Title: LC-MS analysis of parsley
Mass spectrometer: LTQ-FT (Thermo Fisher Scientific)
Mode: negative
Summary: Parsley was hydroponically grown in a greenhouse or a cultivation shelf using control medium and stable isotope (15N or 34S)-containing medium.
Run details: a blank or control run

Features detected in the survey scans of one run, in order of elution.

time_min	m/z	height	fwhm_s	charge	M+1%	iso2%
85.90	613.9099	2.2e3	20	-	-	-
85.90	409.2802	1.3e3	176	-	-	-
85.90	381.0521	1.1e3	20	-	-	-
85.90	1004.5687	1.1e3	68	-	-	-
85.90	356.4692	1.1e3	36	-	-	-
85.90	334.8678	1.0e3	61	-	-	-
85.90	315.7325	9.2e2	33	-	-	-
85.90	467.2328	8.5e2	26	-	-	-
85.96	920.8459	9.3e2	46	-	-	-
86.01	408.2688	9.7e2	81	-	-	-
86.29	325.2389	1.2e3	49	-	-	-
86.35	526.2020	2.1e3	13	-	-	-
86.35	613.8994	1.6e3	13	-	-	-
86.35	552.5110	1.1e3	22	-	-	-
86.51	784.4482	3.4e3	19	-	-	-
86.51	786.4445	2.5e3	19	-	-	-
86.51	581.6205	2.0e3	29	-	-	-
86.51	381.0573	1.1e3	45	-	-	-
86.56	613.9094	2.8e3	29	-	-	-
86.56	480.4486	2.7e3	25	-	-	-
86.56	833.5185	2.5e3	975	1	51	-
86.56	442.0151	1.8e3	25	-	-	-
86.56	315.7282	9.5e2	71	-	-	-
86.61	650.0180	3.2e3	39	-	-	-
86.61	789.3198	1.0e3	59	-	-	-
86.72	392.9772	1.4e3	35	-	-	-
86.72	1004.5802	1.0e3	56	-	-	-
86.72	920.8646	9.5e2	181	-	-	-
86.72	486.2865	8.2e2	73	-	-	-
86.77	613.9336	2.0e3	23	-	-	-
86.88	442.0260	1.3e3	42	-	-	-
86.94	980.9394	8.0e2	100	-	-	-
86.99	408.2689	9.2e2	38	-	-	-
87.10	581.6182	3.7e3	35	-	-	-
87.10	526.2247	3.3e3	32	-	-	-
87.10	736.7087	2.3e3	48	-	-	-
87.10	850.0462	1.6e3	51	-	-	-
87.10	502.3081	1.2e3	67	-	-	-
87.10	356.4802	1.1e3	26	-	-	-
87.10	425.0308	1.1e3	51	-	-	-
87.10	480.4949	1.0e3	35	-	-	-
87.15	613.9439	1.2e3	38	-	-	-
87.15	480.4786	1.2e3	41	-	-	-
87.20	581.6268	3.3e3	22	-	-	-
87.20	650.0550	3.0e3	16	-	-	-
87.20	526.2363	3.0e3	35	-	-	-
87.20	613.9388	2.4e3	22	-	-	-
87.20	854.4889	2.2e3	19	-	-	-
87.20	480.4762	2.1e3	38	-	-	-
87.20	690.6824	2.0e3	16	-	-	-
87.20	552.5463	1.9e3	25	-	-	-
87.20	1088.7959	1.7e3	16	1	85	-
87.20	794.4775	1.6e3	25	-	-	-
87.20	1105.0593	1.6e3	35	-	-	-
87.20	409.2977	1.5e3	19	-	-	-
87.20	442.0394	1.4e3	25	-	-	-
87.20	356.4852	1.1e3	38	-	-	-
87.20	502.3168	1.0e3	35	-	-	-
87.20	334.8782	1.0e3	48	-	-	-
87.20	381.0680	9.1e2	41	-	-	-
87.20	334.8807	8.2e2	22	-	-	-
87.20	560.9780	8.1e2	25	-	-	-
87.25	694.9566	3.4e3	200	-	-	-
87.25	581.6312	1.6e3	38	-	-	-
87.25	1078.7672	1.5e3	16	1	77	-
87.25	805.5087	1.3e3	25	-	-	-
87.25	581.6402	1.2e3	45	-	-	-
87.25	526.2441	1.0e3	45	-	-	-
87.25	480.4846	9.7e2	28	-	-	-
87.25	552.5503	9.3e2	28	-	-	-
87.25	650.0690	9.3e2	38	-	-	-
87.25	581.5970	8.0e2	22	-	-	-
87.25	736.7302	8.0e2	38	-	-	-
87.30	1381.2958	1.7e3	51	-	-	-
87.30	1004.5991	1.3e3	35	-	-	-
87.36	650.0433	3.1e3	54	-	-	-
87.36	690.6697	2.2e3	41	-	-	-
87.36	409.2926	1.3e3	48	-	-	-
87.36	381.0640	1.2e3	44	-	-	-
87.36	356.4811	1.1e3	38	-	-	-
87.41	526.2278	3.2e3	38	-	-	-
87.41	480.4694	2.6e3	44	-	-	-
87.41	552.5382	2.0e3	54	-	-	-
87.41	442.0330	1.7e3	41	-	-	-
87.41	334.8745	1.2e3	44	-	-	-
87.46	1004.5830	1.2e3	82	-	-	-
87.52	480.4630	2.4e3	86	-	-	-
87.52	1105.0387	1.6e3	100	-	-	-
87.52	334.8710	1.4e3	79	-	-	-
87.52	356.4759	1.4e3	54	-	-	-
87.52	409.2862	1.4e3	69	-	-	-
87.52	381.0592	1.2e3	57	-	-	-
87.52	315.7360	9.4e2	162	-	-	-
87.57	311.1690	3.6e3	150	-	-	-
87.73	690.6438	2.1e3	35	-	-	-
87.73	408.2689	1.1e3	60	-	-	-
87.73	334.8621	1.1e3	26	-	-	-
87.78	581.5819	2.4e3	22	-	-	-
87.78	526.1965	2.3e3	19	-	-	-
87.78	650.0013	2.3e3	16	-	-	-
87.78	613.8912	1.7e3	13	-	-	-
87.78	480.4409	1.6e3	16	-	-	-
87.78	526.1850	1.4e3	19	-	-	-
87.78	442.0083	1.2e3	19	-	-	-
87.78	334.8556	1.1e3	22	-	-	-
87.78	581.5635	8.8e2	31	-	-	-
87.84	1381.2758	1.8e3	75	-	-	-
87.84	381.0526	1.2e3	47	-	-	-
87.84	1227.8083	1.0e3	240	-	-	-
87.89	650.0196	2.9e3	22	-	-	-
87.89	736.6851	2.0e3	25	-	-	-
87.89	552.5203	1.8e3	35	-	-	-
87.89	356.4680	1.2e3	28	-	-	-
87.94	581.6090	3.5e3	47	-	-	-
87.94	650.0282	3.1e3	22	-	-	-
87.94	383.2808	2.2e3	47	-	-	-
87.94	736.7009	2.2e3	44	-	-	-
87.94	690.6568	2.1e3	54	-	-	-
87.94	1105.0217	1.8e3	25	-	-	-
87.94	1088.7968	1.5e3	16	-	-	-
87.94	502.3010	1.3e3	88	-	-	-
87.94	334.8648	9.8e2	41	-	-	-
87.94	492.1272	8.9e2	25	-	-	-
87.94	1079.7702	8.0e2	28	-	-	-
87.99	828.5758	1.3e3	28	-	-	-
88.04	613.9265	2.3e3	19	-	-	-
88.04	920.8706	1.1e3	57	-	-	-
88.15	581.6319	2.8e3	9	-	-	-
88.15	526.2412	2.7e3	16	-	-	-
88.15	650.0584	2.4e3	13	-	-	-
88.15	613.9452	1.9e3	9	-	-	-
88.15	480.4820	1.9e3	16	-	-	-
88.15	690.6776	1.8e3	31	-	-	-
88.15	251.0718	1.4e3	50	-	-	-
88.15	1105.0705	1.3e3	22	-	-	-
88.15	850.0619	1.1e3	25	-	-	-
88.20	295.2283	1.1e3	38	-	-	-
88.31	581.5895	2.6e3	16	-	-	-
88.31	526.2005	2.6e3	19	-	-	-
88.36	581.6012	3.7e3	47	-	-	-
88.36	375.2940	1.1e3	149	-	-	-
88.36	408.3124	8.2e2	44	-	-	-
88.41	581.6212	2.4e3	41	-	-	-
88.41	690.6493	2.4e3	38	-	-	-
88.41	526.2297	2.2e3	41	-	-	-
88.41	650.0469	1.5e3	41	-	-	-
88.41	613.9342	1.2e3	35	-	-	-
88.41	334.8670	1.1e3	22	-	-	-
88.41	408.2687	1.0e3	28	-	-	-
88.41	381.0644	8.8e2	50	-	-	-
88.41	736.7171	8.4e2	50	-	-	-
88.47	552.5406	1.5e3	34	-	-	-
88.47	442.0340	1.1e3	38	-	-	-
88.47	409.2894	9.7e2	47	-	-	-
88.47	334.8746	9.5e2	22	-	-	-
88.52	526.2130	3.3e3	22	-	-	-
88.52	381.0548	1.2e3	25	-	-	-
88.57	613.9232	2.7e3	28	-	-	-
88.57	690.6619	2.5e3	28	-	-	-
88.57	409.2818	1.6e3	22	-	-	-
88.57	356.4759	1.5e3	19	-	-	-
88.57	920.8733	1.1e3	28	-	-	-
88.57	425.0248	9.1e2	40	-	-	-
88.62	784.4477	3.1e3	12	1	48	74
88.67	526.2059	3.4e3	16	-	-	-
88.67	480.4487	2.6e3	25	-	-	-
88.67	552.5219	2.1e3	34	-	-	-
88.67	1381.2538	2.0e3	66	-	-	-
88.67	356.4637	1.3e3	40	-	-	-
88.77	327.2545	2.8e3	37	-	-	-
88.83	581.5847	3.3e3	25	-	-	-
88.88	650.0040	2.9e3	25	-	-	-
88.88	736.6678	2.3e3	22	-	-	-
88.88	480.4409	2.1e3	37	-	-	-
88.88	690.6273	2.0e3	65	-	-	-
88.88	480.4353	1.3e3	16	-	-	-
88.88	502.2816	8.6e2	97	-	-	-
88.88	526.1774	8.4e2	28	-	-	-
88.93	581.5702	2.8e3	13	-	-	-
88.93	526.1853	2.5e3	16	-	-	-
88.93	649.9905	2.5e3	22	-	-	-
88.93	613.8803	2.2e3	9	-	-	-
88.93	690.6120	1.8e3	9	-	-	-
88.93	849.9806	1.1e3	9	-	-	-
88.98	339.2365	1.0e3	100	-	-	-
89.03	1227.7912	8.8e2	78	-	-	-
89.09	650.0232	3.1e3	19	-	-	-
89.09	690.6500	1.9e3	34	-	-	-
89.09	552.5222	1.8e3	19	-	-	-
89.09	920.8455	1.2e3	53	-	-	-
89.09	311.2232	1.0e3	62	-	-	-
89.14	581.5946	3.3e3	47	-	-	-
89.14	526.2086	3.2e3	25	-	-	-
89.14	480.4519	2.4e3	56	-	-	-
89.14	736.6857	2.0e3	22	-	-	-
89.14	442.0150	1.4e3	68	-	-	-
89.14	850.0124	1.4e3	22	-	-	-
89.14	356.4664	1.3e3	34	-	-	-
89.14	381.9804	9.6e2	102	-	-	-
89.14	425.0167	8.5e2	28	-	-	-
89.19	1105.0044	1.7e3	22	-	-	-
89.19	315.7294	9.2e2	100	-	-	-
89.35	526.1898	2.4e3	44	-	-	-
89.35	526.1823	2.3e3	22	-	-	-
89.35	480.4294	1.8e3	19	-	-	-
89.35	690.6144	1.8e3	22	-	-	-
89.35	552.4952	1.7e3	22	-	-	-
89.35	613.8760	1.5e3	25	-	-	-
89.35	441.9980	1.3e3	25	-	-	-
89.40	650.0324	2.4e3	16	-	-	-
89.40	613.9203	2.0e3	12	-	-	-
89.40	251.0718	1.3e3	99	-	-	-
89.40	359.2628	1.3e3	297	-	-	-
89.45	789.2944	1.1e3	25	-	-	-
89.50	650.0128	2.8e3	47	-	-	-
89.50	480.4434	2.1e3	37	-	-	-
89.50	1381.2389	1.9e3	28	-	-	-
89.50	1004.5548	1.5e3	37	-	-	-
89.50	409.2678	1.1e3	15	-	-	-
89.50	334.8562	9.8e2	56	-	-	-
89.55	526.1981	2.6e3	22	-	-	-
89.55	480.4586	2.0e3	22	-	-	-
89.55	381.0457	1.2e3	65	-	-	-
89.55	855.4896	9.9e2	41	-	-	-
89.60	794.4770	1.4e3	25	-	-	-
89.60	1088.7956	1.4e3	43	1	89	-
89.60	789.3054	1.2e3	53	-	-	-
89.60	1079.7700	8.6e2	16	-	-	-
89.76	526.2234	2.6e3	25	-	-	-
89.76	502.3046	8.0e2	62	-	-	-
89.81	356.4757	8.4e2	47	-	-	-
89.86	381.2321	2.3e3	167	-	-	-
89.92	650.0414	2.7e3	25	-	-	-
89.92	526.2290	2.5e3	25	-	-	-
89.92	613.9288	2.3e3	25	-	-	-
89.92	736.7102	2.1e3	22	-	-	-
89.92	340.2037	1.3e3	34	-	-	-
89.92	442.0317	1.3e3	31	-	-	-
89.92	408.2688	1.2e3	19	-	-	-
89.92	442.0263	9.9e2	62	-	-	-
89.92	334.8750	9.5e2	22	-	-	-
89.92	381.0637	8.5e2	31	-	-	-
90.02	526.1983	3.0e3	25	-	-	-
90.07	526.2038	3.9e3	31	-	-	-
90.07	1104.9965	1.8e3	28	-	-	-
90.07	789.2937	1.3e3	37	-	-	-
90.12	650.0113	3.9e3	19	-	-	-
90.12	480.4468	3.0e3	43	-	-	-
90.12	613.9021	3.0e3	68	-	-	-
90.12	736.6772	2.7e3	37	-	-	-
90.12	690.6366	2.4e3	53	-	-	-
90.12	552.5109	2.3e3	28	-	-	-
90.12	442.0115	1.8e3	19	-	-	-
90.12	1381.2291	1.8e3	28	-	-	-
90.12	381.0463	1.7e3	31	-	-	-
90.12	502.2837	1.5e3	43	1	30	-
90.12	334.8598	1.3e3	71	-	-	-
90.12	920.8393	9.8e2	25	-	-	-
90.12	299.2595	9.5e2	52	-	-	-
90.12	315.7236	9.4e2	19	-	-	-
90.17	385.2962	9.1e2	49	-	-	-
90.22	581.6001	3.4e3	18	-	-	-
90.22	526.2107	3.2e3	18	-	-	-
90.22	613.9104	2.3e3	18	-	-	-
90.22	409.2785	1.4e3	12	-	-	-
90.22	356.4653	1.4e3	120	-	-	-
90.22	502.2935	8.7e2	59	-	-	-
90.22	409.2964	8.6e2	49	-	-	-
90.28	526.2195	2.1e3	18	-	-	-
90.28	355.2857	8.3e2	83	-	-	-
90.33	251.0717	1.1e3	43	-	-	-
90.38	581.5741	3.6e3	15	-	-	-
90.38	613.8825	2.7e3	31	-	-	-
90.38	849.9903	1.5e3	28	-	-	-
90.38	840.1522	8.1e2	208	-	-	-
90.43	480.4402	3.0e3	9	-	-	-
90.43	613.8908	2.8e3	28	-	-	-
90.43	736.6618	2.5e3	25	-	-	-
90.43	552.5009	2.3e3	31	-	-	-
90.43	409.2619	1.9e3	12	-	-	-
90.43	481.3653	1.9e3	25	1	31	-
90.43	356.4557	1.5e3	43	-	-	-
90.43	334.8540	1.3e3	31	-	-	-
90.43	371.2807	1.1e3	77	-	-	-
90.43	1227.7439	9.8e2	31	-	-	-
90.43	610.9750	9.3e2	25	-	-	-
90.43	315.7193	9.1e2	43	-	-	-
90.43	482.4278	8.1e2	443	-	-	-
90.48	690.6174	2.3e3	34	-	-	-
90.48	291.1605	1.2e3	22	-	-	-
90.53	1104.9739	1.7e3	28	-	-	-
90.53	526.1829	1.7e3	12	-	-	-
90.53	381.0391	1.4e3	34	-	-	-
90.53	441.9958	1.0e3	28	-	-	-
90.53	381.0335	8.8e2	28	-	-	-
90.58	442.0197	1.7e3	31	-	-	-
90.58	334.8635	1.4e3	46	-	-	-
90.58	381.0508	1.3e3	46	-	-	-
90.64	480.4543	2.6e3	74	-	-	-
90.64	1105.0134	2.0e3	22	-	-	-
90.64	850.0303	1.6e3	68	-	-	-
90.64	356.4681	1.5e3	28	-	-	-
90.64	315.7290	9.5e2	43	-	-	-
90.64	394.6605	8.1e2	59	-	-	-
90.74	397.2963	1.0e3	59	-	-	-
90.79	736.6898	2.4e3	43	-	-	-
90.89	480.4953	1.0e3	233	-	-	-
90.94	526.2211	2.7e3	28	-	-	-
90.94	442.0272	1.4e3	74	-	-	-
90.94	334.8733	1.0e3	12	-	-	-
90.94	471.2674	9.0e2	132	-	-	-
90.99	315.7372	8.6e2	34	-	-	-
91.04	526.2128	3.3e3	21	-	-	-
91.04	480.4627	2.5e3	24	-	-	-
91.04	334.8687	1.3e3	40	-	-	-
91.04	502.2988	1.2e3	43	-	-	-
91.10	297.2438	2.6e3	77	1	27	-
91.10	876.9527	9.2e2	229	-	-	-
91.10	597.4008	8.1e2	74	-	-	-
91.15	784.4473	3.4e3	12	1	36	70
91.15	581.5923	3.4e3	18	-	-	-
91.15	526.2048	2.9e3	37	-	-	-
91.15	854.4883	2.2e3	12	-	-	-
91.15	1104.9908	1.7e3	15	-	-	-
91.15	805.5087	1.2e3	18	-	-	-
91.15	1079.7696	1.1e3	28	-	-	-
91.15	357.2471	9.7e2	120	-	-	-
91.15	831.9495	8.1e2	43	-	-	-
91.20	581.5834	3.2e3	21	-	-	-
91.20	736.6660	2.1e3	21	-	-	-
91.20	526.1856	1.7e3	25	-	-	-
91.20	251.0718	8.5e2	119	-	-	-
91.25	920.8611	1.2e3	49	-	-	-
91.30	313.2389	1.4e3	43	-	-	-
91.35	650.0291	3.9e3	40	-	-	-
91.35	690.6563	2.2e3	25	-	-	-
91.35	552.5298	2.0e3	37	-	-	-
91.35	408.2690	1.3e3	108	-	-	-
91.35	381.0590	9.7e2	31	-	-	-
91.35	502.3043	9.3e2	16	-	-	-
91.40	341.2702	1.6e3	43	-	-	-
91.40	356.4727	1.5e3	64	-	-	-
91.45	399.3119	9.0e2	25	-	-	-
91.50	581.5943	3.7e3	22	-	-	-
91.50	526.2063	3.3e3	18	-	-	-
91.50	650.0160	3.2e3	16	-	-	-
91.50	736.6813	2.3e3	19	-	-	-
91.50	1381.2404	1.7e3	22	-	-	-
91.50	409.2765	1.3e3	25	-	-	-
91.50	1004.5561	1.0e3	28	-	-	-
91.56	526.2348	1.5e3	31	-	-	-
91.56	743.4661	8.7e2	305	-	-	-
91.61	340.2038	2.0e3	92	-	-	-
91.61	381.0551	1.4e3	67	-	-	-
91.66	526.2144	4.0e3	25	-	-	-
91.66	804.5060	3.1e3	22	-	-	-
91.66	480.4577	3.0e3	25	-	-	-
91.66	1088.7966	2.5e3	12	-	-	-
91.66	794.4759	2.5e3	12	-	-	-
91.66	1079.7699	2.3e3	22	-	-	-
91.66	1078.7668	2.0e3	9	-	-	-
91.66	480.4660	1.4e3	64	-	-	-
91.66	855.4896	1.3e3	16	-	-	-
91.66	740.5224	9.1e2	55	-	-	-
91.66	315.7328	8.5e2	19	-	-	-
91.66	960.9711	8.0e2	101	-	-	-
91.71	581.6175	2.8e3	28	-	-	-
91.71	526.2259	2.6e3	18	-	-	-
91.71	650.0409	2.5e3	19	-	-	-
91.71	613.9283	1.9e3	19	-	-	-
91.71	690.6690	1.7e3	37	-	-	-
91.71	552.5374	1.5e3	31	-	-	-
91.71	442.0328	1.3e3	37	-	-	-
91.71	409.2891	1.1e3	25	-	-	-
91.71	356.4796	1.1e3	34	-	-	-
91.71	381.0654	9.9e2	28	-	-	-
91.71	334.8742	9.0e2	34	-	-	-
91.76	736.6572	8.0e2	19	-	-	-
91.81	581.6017	3.6e3	12	-	-	-
91.97	340.2037	1.7e3	67	-	-	-
91.97	502.2822	1.2e3	55	-	-	-
91.97	425.0099	8.6e2	55	-	-	-
92.02	736.6605	1.2e3	21	-	-	-
92.02	408.2687	1.1e3	15	-	-	-
92.02	381.0403	9.2e2	58	-	-	-
92.07	480.4356	1.8e3	16	-	-	-
92.07	442.0018	1.2e3	12	-	-	-
92.07	285.0290	9.7e2	167	-	-	-
92.07	681.4502	8.2e2	34	-	-	-
92.07	695.4649	8.0e2	21	-	-	-
92.07	733.4151	7.9e2	21	-	-	-
92.12	1078.7681	3.1e3	24	1	77	-
92.12	786.4444	2.8e3	30	1	67	-
92.12	1088.7952	2.6e3	21	1	74	-
92.12	581.5514	1.6e3	18	-	-	-
92.12	480.4177	1.0e3	27	-	-	-
92.12	613.8602	1.0e3	21	-	-	-
92.12	480.8162	8.9e2	203	-	-	-
92.12	448.5429	8.9e2	67	-	-	-
92.12	517.4735	8.3e2	137	-	-	-
